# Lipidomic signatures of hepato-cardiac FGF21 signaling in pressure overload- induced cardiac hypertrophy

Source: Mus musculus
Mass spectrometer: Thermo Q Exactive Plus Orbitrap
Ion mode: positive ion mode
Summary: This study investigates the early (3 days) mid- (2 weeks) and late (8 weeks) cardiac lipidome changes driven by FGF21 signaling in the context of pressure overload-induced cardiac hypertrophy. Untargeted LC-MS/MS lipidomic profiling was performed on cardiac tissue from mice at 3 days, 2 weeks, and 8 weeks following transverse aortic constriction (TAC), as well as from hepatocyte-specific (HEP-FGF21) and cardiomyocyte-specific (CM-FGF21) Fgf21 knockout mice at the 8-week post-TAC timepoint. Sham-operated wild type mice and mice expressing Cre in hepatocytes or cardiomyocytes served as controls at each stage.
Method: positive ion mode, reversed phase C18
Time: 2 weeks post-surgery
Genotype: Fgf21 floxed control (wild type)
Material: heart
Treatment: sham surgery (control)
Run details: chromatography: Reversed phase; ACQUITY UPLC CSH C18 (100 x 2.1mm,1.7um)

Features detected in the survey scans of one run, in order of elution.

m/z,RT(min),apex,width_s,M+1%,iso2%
420.2586,16.86,1.7e5,63,-,-
402.2484,16.86,1.6e5,154,-,-
474.3062,16.86,1.6e5,137,-,-
211.1324,16.86,1.4e5,10,-,-
990.9146,16.90,2.9e6,6,74,-
974.8862,16.90,2.0e6,10,79,-
922.8548,16.90,1.8e6,17,39,-
1016.9292,16.90,1.0e6,10,74,-
1102.9946,16.90,9.3e5,12,72,-
239.1484,16.90,3.0e5,48,-,-
228.1956,16.90,2.4e5,147,-,-
362.2167,16.90,2.2e5,142,-,-
366.2481,16.90,2.1e5,148,-,-
1155.0255,16.93,2.2e6,12,85,-
1129.0098,16.93,2.2e6,10,80,-
1010.9099,16.93,1.8e6,12,77,-
966.8802,16.93,1.5e6,17,68,-
941.8714,16.93,1.4e6,14,-,-
1026.9418,16.93,1.3e6,10,73,-
1034.9092,16.93,1.2e6,19,-,-
1181.0410,16.93,1.1e6,10,91,-
1068.9883,16.93,8.1e5,12,64,-
1171.0580,16.93,3.8e5,23,-,-
406.2797,16.93,3.5e5,151,-,-
464.3222,16.93,2.2e5,137,-,-
416.2641,16.93,1.8e5,137,-,-
888.8384,16.96,2.8e6,6,65,-
914.8532,16.96,2.0e6,6,69,-
1008.8938,16.96,1.6e6,6,-,-
1036.9245,16.96,6.5e5,15,62,-
1225.1044,16.96,4.1e5,21,93,-
1197.0733,16.96,3.9e5,19,84,-
1213.1034,16.96,2.5e5,21,-,-
1063.9443,16.96,2.0e5,15,-,-
171.1854,16.96,2.0e5,99,-,-
169.1698,16.96,1.5e5,66,-,-
998.9102,17.00,2.8e6,11,70,-
972.8719,17.00,1.6e6,9,75,-
1144.0295,17.00,1.6e5,9,-,-
968.8976,17.04,1.3e6,11,-,-
1018.9153,17.04,1.0e6,9,73,-
330.2280,17.04,1.1e5,117,-,-
993.9030,17.07,9.6e5,9,57,-
1083.0051,17.07,5.7e5,17,66,-
1199.0887,17.07,5.0e5,23,84,-
1169.0427,17.07,2.6e5,23,-,-
444.2955,17.07,1.9e5,138,-,-
460.2904,17.07,1.8e5,134,-,-
546.3638,17.07,1.1e5,120,-,-
1157.0415,17.11,2.9e6,9,80,-
1131.0262,17.11,2.6e6,9,77,-
992.9565,17.11,2.5e6,6,75,-
607.5658,17.11,2.5e6,6,-,-
1071.0043,17.11,2.2e6,11,77,-
976.9008,17.11,2.0e6,13,-,-
1183.0571,17.11,1.5e6,9,88,-
605.5500,17.11,1.4e6,9,-,-
1018.9453,17.11,1.2e6,8,-,-
1105.0098,17.11,1.2e6,9,81,31
1032.9556,17.11,7.0e5,15,-,-
992.8705,17.11,6.1e5,9,-,-
1038.9412,17.11,5.0e5,13,88,-
1227.1197,17.11,4.8e5,19,97,-
1173.0728,17.11,4.3e5,17,95,-
388.2691,17.11,3.9e5,125,-,-
440.3581,17.11,3.7e5,152,-,-
404.2641,17.11,3.3e5,154,-,-
446.3111,17.11,3.2e5,143,-,-
1215.1187,17.11,3.1e5,17,79,-
390.2847,17.11,2.4e5,136,-,-
490.3375,17.11,2.4e5,151,-,-
1161.9953,17.11,2.4e5,15,-,-
1147.0572,17.11,2.3e5,9,-,-
1210.0756,17.11,2.2e5,11,-,-
1253.1349,17.11,2.1e5,15,94,-
450.3068,17.11,2.0e5,137,-,-
392.2639,17.11,2.0e5,150,-,-
1059.9766,17.11,1.9e5,15,-,-
474.3427,17.11,1.7e5,136,-,-
506.3326,17.11,1.7e5,121,-,-
356.2431,17.11,1.6e5,120,-,-
1189.1028,17.11,1.6e5,11,-,-
404.3004,17.11,1.6e5,137,-,-
549.4873,17.11,1.2e5,15,-,-
516.3532,17.11,1.2e5,114,-,-
788.6174,17.11,1.2e5,39,-,-
492.3167,17.11,1.2e5,114,-,-
1241.1341,17.14,3.6e5,13,88,-
1097.0190,17.14,3.4e5,13,80,-
374.2534,17.14,3.0e5,152,-,-
1145.0412,17.14,1.8e5,27,-,-
1064.9595,17.14,1.6e5,9,-,-
532.3485,17.14,1.3e5,118,-,-
529.4145,17.14,1.1e5,113,-,-
922.8799,17.21,2.5e6,9,64,-
970.9158,17.21,2.1e6,6,72,-
645.6179,17.21,1.0e6,13,-,-
452.3945,17.21,1.0e5,110,-,-
619.6026,17.25,2.0e6,6,-,-
848.8434,17.25,1.0e6,6,-,-
890.8872,17.25,1.6e5,13,-,-
1229.1325,17.29,4.7e5,19,84,-
1203.1180,17.29,3.8e5,15,84,32
1255.1499,17.29,2.7e5,14,92,-
344.2427,17.29,2.4e5,152,-,-
1269.1646,17.29,1.8e5,13,-,-
1211.0860,17.29,1.8e5,32,95,-
502.3372,17.29,1.5e5,120,-,-
652.6720,17.29,1.3e5,114,-,-
1073.0199,17.32,2.5e6,9,73,28
1159.0574,17.32,1.5e6,11,78,37
1133.0415,17.32,1.1e6,13,77,30
1040.9575,17.32,1.1e6,13,70,-
1056.9893,17.32,1.0e6,9,83,-
1185.0732,17.32,8.7e5,11,79,41
1085.0203,17.32,8.1e5,11,75,-
1099.0356,17.32,7.0e5,13,78,-
1243.1499,17.32,3.5e5,13,96,-
1217.1332,17.32,2.8e5,15,-,-
416.3005,17.32,2.2e5,138,-,-
1108.0298,17.32,1.8e5,9,-,-
1111.0365,17.32,1.6e5,11,-,-
796.7390,17.32,1.6e5,11,-,-
414.3213,17.32,1.2e5,111,-,-
394.3525,17.32,1.1e5,108,-,-
384.2743,17.32,1.0e5,112,-,-
979.9463,17.36,9.8e5,6,-,-
1021.9921,17.36,7.0e5,6,-,-
942.8517,17.36,1.7e5,11,-,-
862.8595,17.39,1.0e6,7,64,18
888.8749,17.39,6.9e5,7,-,-
919.8529,17.39,1.6e5,39,-,-
890.8183,17.39,1.3e5,114,-,-
917.8371,17.39,9.8e4,105,-,-
836.8441,17.42,9.9e5,6,60,-
1054.9746,17.42,2.8e5,5,-,-
878.8908,17.42,2.6e5,4,-,-
1231.1483,17.42,1.7e5,20,-,-
360.2748,17.42,8.1e4,95,-,-
1002.9433,17.44,2.9e6,5,71,-
946.9173,17.44,2.2e6,5,65,-
950.9122,17.44,1.5e6,5,64,19
972.9332,17.44,1.4e6,5,73,23
647.6346,17.44,1.4e6,5,-,-
824.7713,17.44,1.0e6,5,53,-
1028.9589,17.44,7.9e5,7,73,-
1014.9797,17.44,3.4e5,5,81,-
866.8180,17.44,3.1e5,5,56,-
895.8524,17.44,1.6e5,14,-,-
909.8686,17.44,1.4e5,8,-,-
308.1854,17.44,7.7e4,96,-,-
920.9015,17.45,2.7e6,5,-,-
1188.0933,17.45,2.6e5,10,43,-
1257.1654,17.45,1.6e5,15,84,-
1214.1084,17.45,1.3e5,7,-,-
1272.1866,17.45,8.1e4,5,-,-
876.8751,17.48,3.3e5,5,-,-
624.6409,17.48,1.6e5,123,-,-
850.8595,17.51,3.5e5,6,-,-
1162.0775,17.51,2.8e5,10,-,-
1232.1549,17.51,1.3e5,13,-,-
1061.0203,17.53,2.3e6,5,72,25
1075.0369,17.53,1.8e6,5,79,28
1042.9745,17.53,1.5e6,6,76,-
1059.0062,17.53,1.1e6,6,74,-
1087.0369,17.53,8.1e5,10,80,-
852.8026,17.53,7.4e5,5,-,-
1101.0529,17.53,7.1e5,7,81,32
1068.9906,17.53,5.8e5,8,71,-
1095.0061,17.53,5.0e5,4,86,-
1085.0223,17.53,3.9e5,8,82,-
1113.0527,17.53,2.8e5,10,96,-
1127.0689,17.53,2.2e5,10,88,-
1021.9142,17.53,2.0e5,4,-,-
372.3107,17.53,8.6e4,103,-,-
964.9280,17.55,2.6e6,4,66,22
1006.9750,17.55,7.8e5,4,68,-
1050.0251,17.55,3.6e5,4,-,-
890.8910,17.57,8.6e5,5,65,21
1121.0214,17.57,8.2e4,4,-,-
916.9068,17.58,8.9e4,4,-,-
864.8758,17.60,2.0e5,5,65,-
1153.0844,17.60,1.3e5,7,90,-
1030.9752,17.61,5.6e5,7,77,-
1056.9907,17.61,5.0e5,5,83,-
1083.0067,17.61,3.8e5,4,86,-
1004.9592,17.63,1.3e6,4,70,-
974.9485,17.63,4.3e5,6,73,-
978.9435,17.63,3.4e5,4,73,-
1016.9955,17.63,1.7e5,4,-,-
676.6716,17.63,1.5e5,10,-,-
948.9327,17.65,5.9e5,5,73,-
1238.2104,17.67,1.7e5,6,92,-
1226.2098,17.67,1.2e5,8,-,-
1252.2264,17.67,1.2e5,9,-,-
638.6563,17.69,1.0e5,106,-,-
760.5859,17.69,8.0e4,84,-,-
972.8970,17.69,7.9e4,15,-,-
540.5354,17.69,7.7e4,95,-,-
1044.9902,17.72,1.9e6,8,77,26
